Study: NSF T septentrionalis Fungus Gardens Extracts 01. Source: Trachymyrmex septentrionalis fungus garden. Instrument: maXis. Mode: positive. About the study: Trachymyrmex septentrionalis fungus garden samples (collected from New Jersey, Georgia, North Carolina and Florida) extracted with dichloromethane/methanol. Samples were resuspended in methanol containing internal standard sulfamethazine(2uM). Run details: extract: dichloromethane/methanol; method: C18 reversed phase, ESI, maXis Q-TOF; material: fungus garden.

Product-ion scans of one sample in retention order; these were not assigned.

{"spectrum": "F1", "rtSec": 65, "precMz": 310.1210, "mz": [207.0581, 248.9263, 228.2309, 249.1636, 230.1354, 208.0710, 265.0933, 290.9125, 217.0023, 235.0411, 226.0472], "intensity": [100, 19, 18, 18, 17, 14, 14, 13, 12, 12, 11]}

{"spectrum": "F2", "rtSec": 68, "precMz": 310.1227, "mz": [207.0570, 208.0611, 209.0625, 193.0411, 284.0446, 301.1494, 282.1860], "intensity": [100, 20, 10, 8, 7, 6, 5]}

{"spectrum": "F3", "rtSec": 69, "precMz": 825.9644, "mz": [825.9684, 298.0659, 821.9927, 655.5175, 693.9503, 508.8519, 550.7233, 253.0700, 462.7702, 366.9838, 393.1483, 471.0125, 249.1610, 523.8909, 636.7252, 503.0146, 823.0494, 287.1162], "intensity": [100, 16, 16, 14, 13, 12, 12, 11, 11, 11, 11, 11, 11, 11, 11, 11, 10, 10]}

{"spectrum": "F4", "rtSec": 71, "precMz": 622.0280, "mz": [622.0291, 333.9427, 514.9094, 541.0170, 284.1143, 346.9947, 287.9744, 393.8047, 444.6901, 382.9588, 430.4940, 540.0070, 452.9316, 336.7635, 402.8461, 404.8653, 504.3215, 352.0308], "intensity": [100, 14, 12, 11, 10, 9, 9, 9, 8, 8, 8, 8, 8, 7, 7, 7, 7, 7]}

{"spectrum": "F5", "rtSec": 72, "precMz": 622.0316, "mz": [622.0266, 415.9643, 413.9355, 458.9822, 539.9936, 427.8553, 294.0586, 395.0356, 450.0062, 510.1898, 310.9828, 309.1776, 547.1214, 262.9346, 526.0156, 404.8121, 336.9244, 343.2118], "intensity": [100, 14, 12, 11, 10, 10, 10, 8, 8, 8, 7, 7, 7, 7, 7, 7, 6, 6]}

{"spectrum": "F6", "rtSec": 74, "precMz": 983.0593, "mz": [922.0076, 526.5184, 249.1481, 943.9899, 923.0197, 398.1353, 920.4378, 737.8838, 660.9927, 922.1466, 807.8134, 623.5419, 494.1871, 363.3825, 681.0579, 696.7882, 590.7490, 704.7230], "intensity": [100, 19, 19, 18, 18, 14, 14, 14, 14, 14, 13, 12, 11, 11, 11, 10, 10, 9]}

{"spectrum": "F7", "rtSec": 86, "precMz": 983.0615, "mz": [922.0075, 923.0095, 945.0267, 604.0471, 313.1111, 570.8159, 700.7759, 925.2999, 743.0126, 716.5272, 728.4867, 709.3386, 498.4980, 416.0173, 686.0081, 745.5813, 947.7894, 416.0582], "intensity": [100, 16, 11, 10, 10, 9, 9, 9, 8, 8, 8, 8, 8, 8, 8, 8, 7, 7]}

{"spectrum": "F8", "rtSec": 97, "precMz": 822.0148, "mz": [822.0182, 624.9204, 499.5167, 470.9016, 276.1196, 509.9182, 746.7803, 225.1023, 643.2380, 417.0897, 269.8474, 331.0104, 423.0114, 727.6885, 515.8556, 603.8643, 683.9144, 607.9299], "intensity": [100, 21, 20, 20, 19, 17, 17, 15, 14, 14, 14, 14, 14, 14, 13, 12, 12, 11]}

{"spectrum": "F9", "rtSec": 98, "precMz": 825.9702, "mz": [825.9755, 454.8251, 822.0467, 637.0929, 695.9390, 526.7772, 613.2778, 528.6454, 412.8411, 515.0527, 735.4592, 343.0354, 604.0814, 225.0325, 526.9632, 612.5641, 577.9863, 561.7532], "intensity": [100, 17, 15, 12, 11, 11, 11, 10, 10, 10, 10, 9, 9, 9, 9, 9, 9, 8]}

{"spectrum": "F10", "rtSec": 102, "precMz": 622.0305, "mz": [622.0287, 426.8974, 540.0027, 495.1152, 469.5490, 424.8804, 466.0008, 402.9138, 434.7834, 476.0019, 569.0482, 493.9209, 260.9259, 326.9027, 455.9758, 340.9778, 390.8999, 289.9371], "intensity": [100, 12, 12, 11, 10, 10, 10, 9, 9, 9, 9, 8, 8, 8, 8, 7, 7, 6]}

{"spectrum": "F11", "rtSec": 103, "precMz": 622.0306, "mz": [622.0347, 540.0073, 590.7815, 308.1136, 503.2584, 365.9683, 373.9568, 471.0614, 481.8805, 347.0445, 475.9839, 327.0177, 446.8932, 391.9706, 540.9932, 607.0577, 399.0867, 475.0423], "intensity": [100, 41, 18, 18, 17, 16, 15, 15, 15, 14, 14, 14, 14, 13, 12, 12, 12, 12]}

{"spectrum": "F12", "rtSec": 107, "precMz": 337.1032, "mz": [256.2633, 331.2209, 337.1067, 224.1285, 194.9060, 291.0830, 335.1374, 291.1105, 226.0611, 298.9782, 182.9308, 311.1891, 254.9613, 307.9551, 320.9012, 203.1864, 219.0149, 289.0030], "intensity": [100, 28, 26, 23, 19, 17, 17, 16, 16, 16, 16, 15, 14, 14, 14, 14, 14, 14]}

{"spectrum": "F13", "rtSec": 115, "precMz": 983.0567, "mz": [922.0100, 923.0257, 842.9193, 677.8879, 815.9655, 457.1447, 408.4659, 782.7467, 868.7107, 721.6791, 924.0129, 299.0575, 862.0198, 372.9491, 793.2425, 621.9082, 921.4316, 727.0317], "intensity": [100, 35, 14, 13, 12, 11, 10, 10, 9, 9, 9, 7, 7, 7, 7, 6, 6, 6]}

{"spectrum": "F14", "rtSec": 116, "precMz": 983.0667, "mz": [922.0071, 923.0048, 436.5007, 921.9008, 259.9405, 923.9961, 414.9891, 814.5068, 718.1060, 480.4630, 922.1885, 848.7600, 943.9791, 416.9260, 774.3903, 642.5662, 567.7863, 728.9456], "intensity": [100, 32, 16, 14, 12, 12, 11, 10, 10, 9, 9, 8, 8, 8, 7, 7, 7, 7]}

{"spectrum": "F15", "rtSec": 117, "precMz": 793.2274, "mz": [793.2363, 260.0063, 504.8852, 320.8649, 483.1011, 565.1879, 678.1679, 439.9175, 462.9471, 315.9698, 736.1237, 790.7324, 325.8039, 486.9389, 440.9919, 280.8723, 594.8194, 603.8459], "intensity": [100, 23, 18, 16, 15, 15, 14, 14, 13, 13, 13, 13, 13, 12, 12, 12, 11, 11]}

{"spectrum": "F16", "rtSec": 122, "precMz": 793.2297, "mz": [793.2352, 772.2482, 376.0379, 532.8828, 426.0720, 600.1686, 610.8723, 324.7341, 598.1937, 241.0688, 577.0127, 604.9981, 655.2064, 489.1241, 643.1708, 666.1879, 527.7701, 558.8249], "intensity": [100, 15, 15, 14, 14, 13, 11, 11, 10, 10, 10, 9, 9, 9, 9, 9, 9, 9]}

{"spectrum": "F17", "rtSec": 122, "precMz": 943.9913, "mz": [943.9880, 684.7601, 407.9174, 711.3734, 589.1896, 598.9290, 483.6794, 397.0105, 612.5792, 711.8378, 449.0944, 215.0272, 334.9862, 797.7540, 777.9963, 496.9786, 433.4775, 797.7071], "intensity": [100, 7, 6, 6, 6, 5, 5, 5, 5, 5, 5, 4, 4, 4, 4, 4, 4, 4]}

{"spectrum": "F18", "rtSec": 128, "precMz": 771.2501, "mz": [771.2472, 599.1581, 600.1620, 753.2355, 743.2676, 581.1509, 524.1296, 745.2628, 553.1596, 455.1133, 627.1896, 678.1995, 521.1384, 708.2341, 599.9453, 571.1755, 596.1534, 723.2183], "intensity": [100, 35, 26, 25, 18, 17, 16, 14, 12, 12, 11, 10, 10, 10, 10, 9, 9, 9]}

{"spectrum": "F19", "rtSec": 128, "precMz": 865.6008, "mz": [405.1028, 585.5035, 635.8360, 781.1841, 772.2643, 414.1007, 863.1471, 405.6588, 690.7824, 594.7899, 816.0844, 417.1199, 785.3301, 738.7387, 791.2264, 603.2626, 406.0903, 635.0477], "intensity": [100, 17, 16, 16, 14, 13, 12, 12, 12, 12, 12, 11, 10, 10, 10, 10, 10, 10]}

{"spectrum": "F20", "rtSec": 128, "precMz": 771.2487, "mz": [771.2509, 599.1630, 398.0858, 581.1532, 542.1447, 743.2603, 753.2303, 324.0441, 399.0958, 755.2307, 351.0491, 684.2077, 492.0494, 632.2010, 769.2599, 571.2189, 572.1596, 426.1128], "intensity": [100, 48, 30, 27, 25, 22, 21, 17, 16, 13, 11, 11, 10, 10, 10, 10, 9, 8]}

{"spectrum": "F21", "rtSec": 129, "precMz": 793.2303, "mz": [793.2319, 791.2208, 773.2507, 772.2382, 274.0494, 559.1359, 546.9526, 248.9953, 744.2747, 448.5338, 528.5095, 771.3826, 432.0789, 469.1084, 743.2619, 399.0975, 739.8544, 763.2258], "intensity": [100, 8, 6, 6, 6, 5, 5, 5, 4, 4, 4, 4, 4, 4, 3, 3, 3, 3]}

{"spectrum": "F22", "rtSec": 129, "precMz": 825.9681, "mz": [825.9624, 632.0776, 576.7787, 185.1023, 482.0258, 639.2278, 229.1358, 576.8831, 797.1470, 438.0619, 693.9399, 264.9403, 550.0065, 794.2251, 581.9494, 338.0571, 727.0500, 780.1912], "intensity": [100, 16, 13, 11, 11, 10, 10, 9, 8, 8, 8, 8, 8, 7, 6, 6, 6, 6]}

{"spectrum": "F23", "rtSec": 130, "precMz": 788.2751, "mz": [771.2431, 772.2577, 753.2435, 743.2454, 352.0447, 500.8379, 512.1870, 658.9619, 511.0281, 551.4398, 523.1211, 398.0963, 773.2422, 337.2070, 455.1147, 546.0295, 214.1188, 445.1100], "intensity": [100, 38, 34, 19, 11, 11, 10, 10, 9, 9, 9, 9, 9, 8, 8, 8, 8, 7]}

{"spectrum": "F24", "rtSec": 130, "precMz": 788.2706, "mz": [771.2430, 772.2557, 599.1585, 769.2534, 455.1144, 397.1821, 744.2283, 725.2394, 773.2388, 753.2499, 398.0892, 271.0195, 753.2166, 685.2206, 624.5530, 743.2601, 769.2943, 620.1884], "intensity": [100, 54, 18, 17, 17, 16, 13, 13, 12, 12, 12, 12, 11, 11, 11, 10, 10, 10]}

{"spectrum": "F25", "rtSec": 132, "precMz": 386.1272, "mz": [370.0909, 352.0443, 356.0727, 338.0303, 219.0827, 229.1080, 257.0190, 241.0137, 341.0986, 341.2288, 341.9641, 381.0585, 185.9956, 198.0846, 273.0439, 266.0568, 350.0982, 230.0163], "intensity": [100, 69, 50, 44, 38, 36, 32, 32, 32, 30, 28, 27, 26, 26, 26, 26, 26, 26]}

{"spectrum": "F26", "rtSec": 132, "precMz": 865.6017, "mz": [405.0987, 414.0980, 406.0993, 390.0999, 404.0986, 793.2312, 381.0814, 653.0185, 809.1876, 812.1871, 415.0988, 296.0237, 483.5336, 663.0283, 415.0453, 653.2717, 579.9618, 845.1323], "intensity": [100, 28, 13, 9, 9, 8, 8, 7, 7, 6, 6, 6, 6, 6, 5, 5, 5, 5]}

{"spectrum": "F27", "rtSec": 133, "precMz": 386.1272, "mz": [305.0420, 370.0953, 216.0174, 284.0966, 371.1017, 319.0926, 263.0879, 305.1551, 350.0725, 229.0656, 281.0443, 323.0410, 370.0506, 363.0785, 233.0661, 384.0674, 368.0629, 320.0324], "intensity": [100, 87, 78, 78, 75, 67, 63, 62, 61, 61, 61, 60, 57, 55, 54, 54, 53, 52]}

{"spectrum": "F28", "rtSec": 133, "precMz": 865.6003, "mz": [405.1011, 414.1047, 406.1079, 415.1103, 404.0954, 815.2177, 772.2489, 405.2009, 771.2537, 657.1567, 246.0482, 638.0126, 410.0994, 643.9485, 413.9854, 381.1072, 793.2316, 647.9507], "intensity": [100, 21, 19, 5, 5, 4, 4, 3, 3, 3, 3, 3, 3, 3, 2, 2, 2, 2]}

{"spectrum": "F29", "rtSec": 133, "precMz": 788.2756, "mz": [771.2456, 772.2454, 753.2394, 773.2566, 599.1762, 455.1079, 779.1922, 398.0861, 743.2604, 524.1432, 726.2556, 553.1472, 542.1428, 628.1837, 601.1735, 676.1888, 769.2540, 725.2502], "intensity": [100, 24, 22, 11, 11, 10, 8, 7, 7, 6, 6, 6, 6, 6, 5, 5, 5, 5]}

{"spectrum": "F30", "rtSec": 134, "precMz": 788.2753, "mz": [771.2473, 772.2482, 753.2324, 455.1031, 743.2601, 599.1680, 735.2277, 769.2676, 398.0847, 754.2378, 744.2545, 542.1412, 770.2523, 580.1765, 773.2645, 571.1888, 370.0956, 269.0432], "intensity": [100, 46, 20, 13, 13, 11, 9, 9, 8, 8, 7, 7, 7, 7, 7, 7, 6, 5]}

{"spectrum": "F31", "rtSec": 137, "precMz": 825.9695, "mz": [825.9655, 259.9813, 261.0628, 219.0965, 631.9028, 742.9461, 822.0408, 502.9520, 664.9400, 693.9271, 480.8737, 555.0348, 359.8754, 670.8962, 363.9081, 425.8942, 496.0196, 686.8126], "intensity": [100, 11, 11, 11, 10, 9, 9, 9, 9, 8, 8, 8, 8, 8, 7, 6, 6, 6]}

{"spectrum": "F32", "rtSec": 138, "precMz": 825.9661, "mz": [825.9615, 823.0048, 628.1799, 289.1396, 456.7907, 822.1655, 446.0592, 465.9490, 821.8081, 455.9060, 484.5395, 398.1402, 442.8589, 488.8095, 575.8914, 442.9485, 453.9758, 571.1627], "intensity": [100, 19, 10, 9, 9, 9, 9, 9, 8, 8, 7, 7, 7, 7, 7, 7, 7, 7]}

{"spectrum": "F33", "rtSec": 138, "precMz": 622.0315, "mz": [622.0334, 540.0106, 366.0209, 234.9881, 434.9670, 339.0319, 371.9688, 410.8895, 451.5325, 337.1025, 351.9483, 475.9936, 267.0813, 558.0062, 432.0836, 441.4755, 340.9645, 425.2052], "intensity": [100, 13, 13, 12, 11, 10, 10, 9, 9, 8, 8, 8, 8, 7, 7, 7, 7, 7]}

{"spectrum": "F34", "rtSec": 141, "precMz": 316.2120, "mz": [316.2097, 197.0986, 256.2024, 258.1655, 194.0103, 286.1031, 184.1699, 237.0861, 253.2528, 296.0816, 300.1605, 225.0930, 301.2557, 253.1099, 243.1198], "intensity": [100, 16, 13, 12, 11, 10, 10, 9, 9, 8, 8, 7, 6, 6, 4]}

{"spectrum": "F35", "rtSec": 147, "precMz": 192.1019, "mz": [192.1028, 190.0815], "intensity": [100, 4]}

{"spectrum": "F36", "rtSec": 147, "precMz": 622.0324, "mz": [622.0314, 540.0102, 455.9909, 381.4435, 431.1450, 311.9478, 367.1452, 356.1422, 458.1338, 517.1160, 477.9709, 277.1019, 224.0650, 480.9086, 396.6855, 231.0860, 540.9954, 388.9026], "intensity": [100, 36, 24, 19, 17, 16, 16, 16, 15, 15, 14, 13, 13, 13, 12, 12, 11, 11]}

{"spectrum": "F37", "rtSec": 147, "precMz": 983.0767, "mz": [922.0153, 923.0214, 486.2143, 452.1133, 668.9296, 922.0887, 392.0903, 901.8387, 615.0109, 772.1293, 980.0146, 923.6016, 842.0403, 924.0190, 944.0074, 739.0092, 799.5434, 654.0959], "intensity": [100, 31, 15, 14, 13, 13, 13, 13, 12, 12, 11, 11, 11, 11, 11, 10, 10, 10]}

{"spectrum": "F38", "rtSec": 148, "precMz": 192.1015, "mz": [192.1003, 191.8693], "intensity": [100, 4]}

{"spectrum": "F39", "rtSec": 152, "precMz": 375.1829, "mz": [295.1534, 217.1229, 199.1144, 245.1160, 203.0677, 296.1619, 189.0925, 227.1042, 185.0590, 204.0676, 200.1096, 175.0746, 171.1233, 201.1290, 277.1407, 192.1265, 285.0060, 183.1184], "intensity": [100, 54, 50, 48, 45, 25, 23, 19, 18, 16, 14, 13, 13, 12, 11, 10, 10, 10]}

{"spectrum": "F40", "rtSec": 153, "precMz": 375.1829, "mz": [295.1537, 217.1235, 245.1168, 203.0665, 201.1277, 296.1579, 297.1524, 189.1247, 199.1099, 200.1169, 181.1030, 217.0812, 277.1512, 219.1335, 175.0869, 218.1235, 204.0777, 183.0854], "intensity": [100, 31, 29, 21, 21, 16, 10, 9, 9, 8, 8, 8, 7, 7, 7, 7, 6, 6]}

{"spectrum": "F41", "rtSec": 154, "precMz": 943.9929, "mz": [943.9917, 661.0831, 616.9606, 395.4865, 616.0499, 362.0473, 500.4774, 901.9832, 761.5854, 916.1790, 588.8558, 558.8256, 633.9471, 564.6210, 769.1147, 247.1693, 365.0957, 453.9543], "intensity": [100, 14, 13, 12, 11, 11, 11, 11, 10, 10, 10, 9, 9, 8, 8, 8, 8, 8]}

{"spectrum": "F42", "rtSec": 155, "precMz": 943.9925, "mz": [943.9920, 480.4798, 744.1594, 801.8681, 855.1673, 404.9796, 607.8483, 664.9425, 777.0771, 451.4857, 752.1964, 763.0642, 623.7920, 309.0143, 279.0876, 491.9713, 744.9833, 215.1223], "intensity": [100, 22, 14, 13, 12, 12, 12, 12, 12, 11, 10, 10, 10, 9, 9, 9, 9, 8]}

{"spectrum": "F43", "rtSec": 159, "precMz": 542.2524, "mz": [498.2596, 499.2664, 421.1874, 439.1884, 295.1527, 403.1671, 245.1179, 404.1742, 408.1682, 389.1522, 227.1000, 199.1167, 539.1886, 418.9492, 407.1695, 501.2626, 201.1458, 465.1668], "intensity": [100, 42, 17, 16, 15, 12, 11, 10, 9, 9, 8, 7, 7, 7, 7, 6, 6, 5]}

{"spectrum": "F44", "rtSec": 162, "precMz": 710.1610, "mz": [185.0972, 666.1663, 186.1020, 667.1796, 668.1722, 574.2266, 229.0828, 189.0681, 527.0959, 496.8703, 484.7985, 267.1185, 539.1027, 516.1915, 532.5518, 457.4968, 187.0883, 325.0297], "intensity": [100, 56, 45, 24, 20, 15, 14, 11, 9, 9, 9, 9, 8, 8, 8, 8, 8, 8]}

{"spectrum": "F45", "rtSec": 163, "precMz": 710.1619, "mz": [185.0997, 666.1695, 667.1717, 186.1008, 574.2338, 668.1675, 680.1395, 291.0250, 407.9708, 251.0760, 666.2489, 543.2152, 260.2543, 455.0269, 517.9878, 211.0971, 430.3751, 568.2473], "intensity": [100, 67, 42, 38, 17, 14, 10, 9, 9, 9, 9, 9, 8, 8, 8, 8, 8, 7]}

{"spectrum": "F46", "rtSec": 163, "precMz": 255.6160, "mz": [186.1054, 185.0976, 230.0932, 212.0804, 217.1230, 174.0879, 200.1126, 231.0932, 199.0766, 172.0293, 219.1321, 236.9476, 213.0935, 184.0861, 227.1064, 173.1271, 171.1127, 202.1288], "intensity": [100, 36, 29, 13, 12, 11, 10, 10, 10, 9, 9, 9, 8, 8, 8, 8, 7, 7]}

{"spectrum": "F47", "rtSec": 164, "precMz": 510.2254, "mz": [466.2363, 467.2388, 407.1612, 468.2316, 261.0942, 389.1525, 245.1122, 208.1356, 421.0617, 451.1386, 255.0034, 261.1455, 279.1197, 376.0923, 197.0911, 337.0269, 263.1443, 203.0694], "intensity": [100, 18, 17, 10, 8, 8, 5, 5, 5, 5, 5, 5, 4, 4, 4, 4, 4, 4]}

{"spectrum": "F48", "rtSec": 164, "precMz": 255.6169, "mz": [186.1049, 230.0952, 185.0989, 199.1111, 217.1223, 221.0806, 231.0989, 203.0697, 184.0933, 173.1303, 227.1066, 188.1043, 201.1140, 171.1391, 229.0817, 213.0913, 169.0626, 189.1265], "intensity": [100, 68, 35, 32, 21, 17, 14, 14, 13, 12, 11, 9, 9, 9, 8, 8, 7, 7]}

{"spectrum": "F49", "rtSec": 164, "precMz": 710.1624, "mz": [185.0987, 666.1732, 186.1026, 668.1804, 667.1715, 574.2289, 669.1699, 575.2361, 558.2076, 193.0312, 229.0922, 187.1007, 437.4139, 600.2033, 513.1348, 432.9080, 466.2342, 606.0862], "intensity": [100, 44, 26, 15, 13, 12, 5, 5, 4, 4, 4, 4, 4, 4, 3, 3, 3, 3]}

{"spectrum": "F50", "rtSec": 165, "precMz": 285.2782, "mz": [225.0922, 197.0988, 179.0867, 262.9557, 265.1282, 283.1919, 219.1354, 182.0747, 225.1682, 267.0169, 183.0798, 268.0412, 239.0169, 197.0614, 195.0849, 254.1341, 207.0775, 204.9960], "intensity": [100, 42, 18, 12, 11, 11, 10, 10, 10, 10, 10, 9, 9, 8, 8, 8, 7, 7]}

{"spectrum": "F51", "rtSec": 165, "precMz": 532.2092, "mz": [445.1425, 429.1432, 458.1656, 446.1430, 437.2308, 447.1526, 336.1378, 356.1609, 198.9139, 327.0506, 370.2020, 283.1411, 484.1889, 409.1587, 363.1481, 445.0455, 237.1281, 370.1115], "intensity": [100, 27, 26, 25, 21, 17, 13, 12, 11, 11, 10, 10, 9, 9, 8, 8, 8, 8]}

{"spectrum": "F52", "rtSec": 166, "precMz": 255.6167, "mz": [186.1058, 185.0983, 199.1106, 230.0973, 217.1232, 201.1267, 203.0710, 171.1182, 231.0980, 218.1287, 173.1316, 221.0864, 181.0996, 187.1065, 200.1124, 189.1257, 245.1182, 176.0792], "intensity": [100, 39, 34, 24, 17, 16, 13, 12, 12, 10, 8, 8, 8, 8, 6, 6, 6, 5]}

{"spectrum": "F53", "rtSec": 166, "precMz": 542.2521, "mz": [498.2637, 499.2647, 421.1796, 439.1860, 295.1523, 500.2685, 227.1058, 422.1790, 403.1714, 407.1654, 217.1160, 389.1510, 440.1895, 201.1232, 361.1617, 189.0889, 313.1601, 235.1297], "intensity": [100, 32, 25, 15, 11, 10, 7, 7, 6, 5, 5, 5, 4, 4, 3, 3, 3, 3]}

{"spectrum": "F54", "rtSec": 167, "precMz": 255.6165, "mz": [186.1042, 230.0951, 185.0992, 217.1222, 175.0753, 199.1138, 171.1161, 189.1274, 187.1063, 203.0697, 218.1247, 229.0896, 200.1166, 176.0828, 201.1280, 231.1024, 232.0906, 228.1105], "intensity": [100, 52, 37, 31, 20, 20, 20, 19, 19, 15, 14, 12, 10, 9, 9, 8, 7, 6]}

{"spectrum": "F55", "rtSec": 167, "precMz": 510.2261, "mz": [466.2371, 467.2430, 407.1611, 221.0804, 389.1485, 263.1286, 468.2301, 203.0693, 281.1392, 408.1659, 245.1148, 235.1286, 390.1586, 422.2449, 217.1236, 177.0904, 361.1648, 222.0858], "intensity": [100, 26, 21, 14, 14, 10, 9, 5, 5, 5, 5, 3, 3, 3, 2, 2, 2, 2]}

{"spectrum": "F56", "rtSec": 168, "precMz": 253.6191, "mz": [186.1057, 230.0959, 203.0699, 217.1234, 199.1137, 185.0966, 173.1329, 181.1003, 200.1193, 188.1128, 175.0692, 175.1098, 218.1265, 183.0620, 243.1095, 171.1119, 203.1089, 197.0784], "intensity": [100, 81, 29, 25, 25, 23, 20, 14, 11, 10, 8, 8, 8, 7, 7, 7, 7, 7]}

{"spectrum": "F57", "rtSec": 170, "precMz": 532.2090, "mz": [445.1403, 446.1531, 458.1740, 429.1459, 459.1848, 430.1430, 447.1357, 466.2428, 372.1698, 431.1394, 312.9461, 362.0154, 201.0501, 221.0857, 341.0929, 498.2542, 217.0724, 245.1116], "intensity": [100, 51, 38, 32, 24, 20, 15, 14, 13, 12, 12, 12, 12, 12, 11, 11, 11, 11]}

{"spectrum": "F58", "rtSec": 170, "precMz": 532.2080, "mz": [445.1420, 458.1746, 429.1389, 446.1343, 459.1754, 401.1422, 430.1486, 532.2114, 437.4979, 427.2371, 231.0716, 289.0954, 431.1404, 253.1130, 251.0887, 284.0697, 460.1614, 357.1758], "intensity": [100, 38, 28, 22, 13, 11, 11, 10, 8, 7, 7, 7, 7, 7, 6, 6, 6, 6]}

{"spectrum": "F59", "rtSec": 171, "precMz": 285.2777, "mz": [225.0893, 197.0938, 182.0746, 243.0955, 241.0852, 255.0508, 270.1497, 179.0817, 213.0986, 207.1153, 181.0627, 240.1745, 172.1248, 207.0782, 266.1173, 215.0784, 201.1439, 253.1525], "intensity": [100, 30, 12, 10, 8, 8, 7, 7, 7, 6, 5, 5, 5, 5, 5, 5, 4, 4]}

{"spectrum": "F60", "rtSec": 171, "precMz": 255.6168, "mz": [186.1055, 230.0954, 185.0970, 199.1118, 217.1216, 171.1172, 218.1296, 187.1103, 231.0976, 227.1065, 203.0695, 175.0775, 229.0886, 245.1194, 201.1267, 189.1269, 221.0814, 200.1160], "intensity": [100, 45, 41, 20, 18, 13, 10, 10, 9, 9, 9, 8, 8, 6, 6, 5, 5, 4]}
